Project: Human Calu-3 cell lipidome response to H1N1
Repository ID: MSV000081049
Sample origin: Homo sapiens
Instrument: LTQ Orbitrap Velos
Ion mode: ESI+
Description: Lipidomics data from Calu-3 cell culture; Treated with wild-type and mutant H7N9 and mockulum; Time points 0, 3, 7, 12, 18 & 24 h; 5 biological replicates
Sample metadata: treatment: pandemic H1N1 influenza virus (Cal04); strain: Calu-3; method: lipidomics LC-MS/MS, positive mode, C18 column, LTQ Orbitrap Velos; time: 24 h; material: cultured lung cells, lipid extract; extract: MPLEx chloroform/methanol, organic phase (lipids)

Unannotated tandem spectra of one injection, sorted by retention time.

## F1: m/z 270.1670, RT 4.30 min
112.9894 (8), 124.0740 (41), 138.9909 (3), 140.9888 (4), 142.0842 (14), 152.1048 (9), 170.0787 (8), 170.1148 (3), 171.0738 (7), 179.0326 (5), 181.0306 (4), 200.0999 (46), 207.0298 (10), 211.9095 (6), 225.0397 (5), 229.9202 (100), 239.9155 (27), 242.1712 (9), 246.9578 (9), 252.1916 (4), 270.1655 (44)

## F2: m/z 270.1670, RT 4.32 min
170.1109 (4), 200.1472 (62), 210.0338 (3), 214.1710 (3), 226.1037 (4), 227.2570 (13), 229.9460 (3), 234.1830 (4), 235.2222 (5), 238.1405 (4), 242.1185 (4), 252.1461 (100), 253.1033 (27)

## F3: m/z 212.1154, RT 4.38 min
110.0901 (4), 128.1594 (7), 142.1032 (100), 152.0040 (15), 166.1927 (6), 180.1305 (6), 181.0376 (8), 184.2380 (14), 194.1463 (52), 195.0894 (17)

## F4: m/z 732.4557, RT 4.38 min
143.1156 (7), 171.1102 (12), 185.1253 (6), 199.1776 (8), 213.1568 (7), 225.1562 (10), 227.1720 (10), 237.1198 (7), 242.1458 (4), 270.1773 (100), 281.2191 (5), 284.1932 (10), 338.2385 (6), 341.2142 (10), 355.2641 (15), 369.2799 (5), 383.2602 (37), 397.2748 (5), 409.2756 (4), 426.3018 (5), 454.2945 (10), 468.3463 (4)

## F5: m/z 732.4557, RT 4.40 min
383.3302 (7), 463.2532 (5), 468.5034 (4), 496.3623 (51), 496.9745 (4), 567.4167 (100), 714.4984 (20), 715.2814 (4)

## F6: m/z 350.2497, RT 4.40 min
103.0377 (4), 167.1043 (6), 169.1197 (3), 185.1144 (3), 199.1299 (40), 213.1453 (16), 217.1402 (13), 231.1556 (68), 350.2491 (100)

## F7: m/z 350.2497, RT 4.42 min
149.9729 (4), 199.0797 (36), 210.1158 (5), 213.1609 (14), 217.0634 (6), 226.0177 (6), 231.0962 (100), 233.1920 (4), 234.1541 (9), 248.0904 (4), 252.1985 (3), 265.0036 (3), 287.1496 (12), 305.1692 (7), 307.2720 (5), 309.0305 (4), 314.1013 (12), 318.2304 (5), 329.2466 (3), 332.2343 (50), 333.2048 (20), 334.2831 (5)

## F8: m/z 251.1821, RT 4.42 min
105.0318 (4), 117.0895 (5), 121.0635 (8), 131.0473 (12), 133.0988 (4), 138.9910 (6), 153.0678 (11), 175.0122 (3), 209.9109 (8), 215.1760 (5), 223.9731 (8), 227.9220 (100), 233.0340 (6), 233.1122 (5), 233.1478 (4), 233.1859 (5), 237.9176 (27), 241.9841 (30)

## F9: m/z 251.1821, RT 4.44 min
111.0577 (4), 116.9905 (67), 121.1575 (8), 135.0579 (5), 161.0538 (3), 175.1009 (57), 191.0091 (7), 193.0788 (11), 195.1832 (5), 205.1671 (8), 208.9059 (8), 215.1469 (8), 219.2780 (3), 233.0873 (100), 234.0912 (8)

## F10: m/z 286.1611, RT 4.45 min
126.0897 (3), 154.0843 (7), 168.0744 (4), 177.0648 (100), 198.1093 (7), 200.0998 (5)

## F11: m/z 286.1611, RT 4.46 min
154.0910 (14), 177.0008 (15), 186.0160 (4), 198.0115 (9), 200.0033 (11), 226.0244 (6), 227.1300 (5), 242.0883 (100), 254.1475 (5), 268.1674 (24), 269.1776 (47)

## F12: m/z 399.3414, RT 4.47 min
98.9832 (10), 101.0584 (49), 111.0427 (100), 128.9510 (7), 129.0528 (58), 143.0083 (17), 147.0646 (10), 161.8574 (5), 181.0770 (5), 199.0698 (57), 293.7943 (7), 299.1570 (12)
